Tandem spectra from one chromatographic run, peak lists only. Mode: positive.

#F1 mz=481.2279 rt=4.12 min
strong (> 30 %): m/z 481.2264
medium (5–30 %): m/z 86.1030, 110.0735, 116.0737, 120.0831, 130.0738, 159.0933, 180.1056, 188.1250, 258.1162, 274.1108, 326.1054, 460.2029, 466.2014

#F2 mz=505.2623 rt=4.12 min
strong (> 30 %): m/z 120.0837, 213.1623
medium (5–30 %): m/z 105.0730, 116.0742, 156.0761, 173.0989, 180.1026, 197.1308, 214.1626, 228.0451, 233.1674, 241.1544, 243.1361, 263.1404

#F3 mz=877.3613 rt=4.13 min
strong (> 30 %): m/z 877.3584
medium (5–30 %): m/z 116.0728, 134.0438, 138.0532, 148.0453, 211.1457, 229.1595, 301.1069, 341.1807, 393.1809, 434.1610, 465.1935, 828.3450, 874.3996

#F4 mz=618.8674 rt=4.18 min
strong (> 30 %): m/z 215.1391, 263.1390
medium (5–30 %): m/z 120.0833, 216.1398, 244.1312, 328.2249, 329.1679, 339.1706, 357.1673, 359.1740, 392.2123, 452.2533, 504.2357, 617.3594

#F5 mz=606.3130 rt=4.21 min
strong (> 30 %): m/z 206.1180, 277.1904, 440.2531, 458.2637
medium (5–30 %): m/z 120.0850, 207.1213, 236.1271, 263.1390, 278.1930, 359.1592, 441.2534, 442.2655, 459.2714, 606.3172

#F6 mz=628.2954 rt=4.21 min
strong (> 30 %): m/z 628.2987
weak (≤ 5 %): m/z 136.0773, 177.0558, 180.0979, 187.0778, 188.0495, 191.1134, 215.1408, 219.1104, 227.0757, 264.1374, 372.2240, 583.2687, 626.4061

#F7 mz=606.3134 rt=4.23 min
strong (> 30 %): m/z 206.1179, 277.1903, 440.2516
medium (5–30 %): m/z 207.1224, 222.1133, 236.1301, 278.1925, 293.1861, 441.2483, 442.2650, 458.2635, 459.2659, 606.3179
weak (≤ 5 %): m/z 107.0540

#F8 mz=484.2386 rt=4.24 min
strong (> 30 %): m/z 341.1823, 387.1870, 484.2404
medium (5–30 %): m/z 110.0757, 156.0810, 188.0670, 194.1143, 199.1097, 225.1589, 230.1285, 240.1249, 324.1429, 387.1541, 440.2179

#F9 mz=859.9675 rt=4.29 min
strong (> 30 %): m/z 244.1642
medium (5–30 %): m/z 159.0961, 233.1665, 261.1611, 357.2478, 433.1695, 447.2303, 468.3057, 555.3513, 610.3039, 669.4030, 670.3939, 782.4824, 859.9577

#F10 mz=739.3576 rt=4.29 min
strong (> 30 %): m/z 433.1698
medium (5–30 %): m/z 195.0659, 200.1053, 239.1023, 293.1970, 303.1639, 318.1783, 417.2568, 434.1790, 441.2367, 464.2263, 538.2834, 736.4106, 737.4705

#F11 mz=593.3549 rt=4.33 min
strong (> 30 %): m/z 187.1454, 215.1398, 554.2397, 572.2504
medium (5–30 %): m/z 180.1028, 188.1493, 254.1490, 263.1382, 276.1497, 357.2450, 385.2412, 555.2455, 573.2556, 591.3076

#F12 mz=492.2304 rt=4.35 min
strong (> 30 %): m/z 116.0750, 120.0846, 184.0984
medium (5–30 %): m/z 86.0943, 117.0771, 123.0494, 130.0702, 137.0604, 163.0754, 195.0757, 202.0839, 233.1637, 247.1391, 322.1214

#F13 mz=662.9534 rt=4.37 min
strong (> 30 %): m/z 302.1479
medium (5–30 %): m/z 116.0751, 136.0785, 177.0538, 205.0951, 210.0853, 229.1591, 263.1393, 264.1335, 303.1508, 381.2336, 383.1122, 529.3094, 550.3162

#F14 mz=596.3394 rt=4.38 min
strong (> 30 %): m/z 227.1184, 322.1884, 323.1957, 340.1962, 350.1860
medium (5–30 %): m/z 209.1079, 228.1221, 345.1772, 435.2662, 463.2681, 464.2654, 481.2809, 554.2444, 555.2457

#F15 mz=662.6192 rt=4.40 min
strong (> 30 %): m/z 263.1422, 302.1477
medium (5–30 %): m/z 116.0746, 120.0803, 188.0667, 202.0838, 303.1564, 353.2459, 381.2413, 382.2422, 528.3024, 530.2899, 659.4075, 660.3537

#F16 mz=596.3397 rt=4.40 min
strong (> 30 %): m/z 227.1194, 322.1920, 345.1800, 346.1797, 468.2487, 469.2520, 470.2641, 471.2634, 554.2486, 593.3304, 594.3362
medium (5–30 %): m/z 340.1993, 350.1876, 463.2674

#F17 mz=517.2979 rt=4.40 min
strong (> 30 %): m/z 116.0734, 227.1762, 255.1728, 263.1386
medium (5–30 %): m/z 114.0923, 120.0848, 126.0268, 126.1302, 169.1331, 183.1492, 211.1456, 228.1830, 462.2672, 515.2775

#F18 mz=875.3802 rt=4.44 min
strong (> 30 %): m/z 875.3832
medium (5–30 %): m/z 229.1553, 374.2409, 593.3408, 873.3751
weak (≤ 5 %): m/z 116.0701, 120.0831, 159.0943, 207.0674, 208.0632, 250.1380, 385.1213, 587.2344, 594.3339

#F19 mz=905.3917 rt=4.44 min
strong (> 30 %): m/z 905.3925
weak (≤ 5 %): m/z 162.0631, 177.0522, 229.1535, 374.2564, 439.1754, 447.2694, 480.2024, 511.2812, 552.4166, 591.3204, 593.3272, 594.3417, 665.4727

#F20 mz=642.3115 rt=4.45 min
strong (> 30 %): m/z 642.3151
medium (5–30 %): m/z 110.0757, 120.0885, 156.0779, 177.1072, 180.1057, 211.1557, 212.1003, 229.1559, 244.1278, 265.1570, 344.1619, 461.6757, 467.1797

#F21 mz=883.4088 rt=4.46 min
strong (> 30 %): m/z 323.0907, 617.2451, 618.2506
medium (5–30 %): m/z 315.1310, 324.0932, 422.1574, 439.1854, 440.1868, 493.1910, 589.2506, 590.2491, 619.2515, 883.4045
weak (≤ 5 %): m/z 250.1423

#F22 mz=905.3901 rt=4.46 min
strong (> 30 %): m/z 905.3926
medium (5–30 %): m/z 903.3884
weak (≤ 5 %): m/z 180.1053, 207.0665, 244.1302, 276.1325, 293.1425, 482.2242, 483.2228, 592.2812, 593.3353, 594.3276, 617.2471, 902.3522

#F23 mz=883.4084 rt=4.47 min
strong (> 30 %): m/z 323.0901, 439.1851, 617.2465, 618.2539
medium (5–30 %): m/z 267.1687, 315.1286, 324.0911, 440.1865, 493.1957, 589.2543, 590.2596, 615.2271, 619.2536, 883.4084

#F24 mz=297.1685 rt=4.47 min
strong (> 30 %): m/z 110.0641, 124.0782, 125.0868, 136.0790, 164.0722, 211.1224, 271.1420, 285.1568
medium (5–30 %): m/z 126.0917, 180.1056, 212.1354, 225.1433, 270.1349, 284.1424

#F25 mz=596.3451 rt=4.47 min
strong (> 30 %): m/z 343.1638, 344.1705, 345.1757, 470.2629
medium (5–30 %): m/z 346.1785, 468.2468, 469.2516, 471.2659, 593.3303, 594.3342, 596.3486

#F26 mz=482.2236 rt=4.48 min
strong (> 30 %): m/z 238.1048, 301.1479, 385.1724, 398.2054, 482.2262
medium (5–30 %): m/z 119.0887, 156.0812, 188.0700, 192.0999, 198.0536, 339.1707, 387.1758, 399.2078, 424.1800

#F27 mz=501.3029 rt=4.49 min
strong (> 30 %): m/z 98.1001, 116.0741, 132.0811, 134.0985, 217.1690, 245.1642, 273.1635
medium (5–30 %): m/z 86.1022, 110.0745, 173.0998, 218.1753, 229.1545, 246.1685, 274.1621

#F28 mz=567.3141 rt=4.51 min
strong (> 30 %): m/z 311.1727, 567.3176
medium (5–30 %): m/z 116.0742, 120.0849, 131.0499, 178.0616, 188.1439, 191.0861, 216.1373, 234.1474, 244.1317, 261.1259, 312.1770, 565.3619

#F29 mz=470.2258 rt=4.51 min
strong (> 30 %): m/z 345.1438
medium (5–30 %): m/z 136.0758, 137.0657, 156.0765, 173.1283, 228.0460, 247.0751, 317.1455, 318.0399, 346.1457, 347.1518, 351.1849, 467.2235, 470.2264

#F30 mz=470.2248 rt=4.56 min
strong (> 30 %): m/z 345.1426
medium (5–30 %): m/z 132.0826, 147.0430, 147.1201, 149.0954, 166.0612, 168.0519, 180.0977, 198.1170, 201.0663, 221.1930, 228.0453, 261.1304, 346.1423

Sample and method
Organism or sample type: Mus musculus
Acquired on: maXis 4G
Preparation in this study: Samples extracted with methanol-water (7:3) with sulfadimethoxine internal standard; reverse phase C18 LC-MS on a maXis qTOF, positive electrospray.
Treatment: glycocholic acid gavage
Time: time point 3
Extract: methanol-water (7:3)
Material: feces
Title: Bile acids gavage experiment
MassIVE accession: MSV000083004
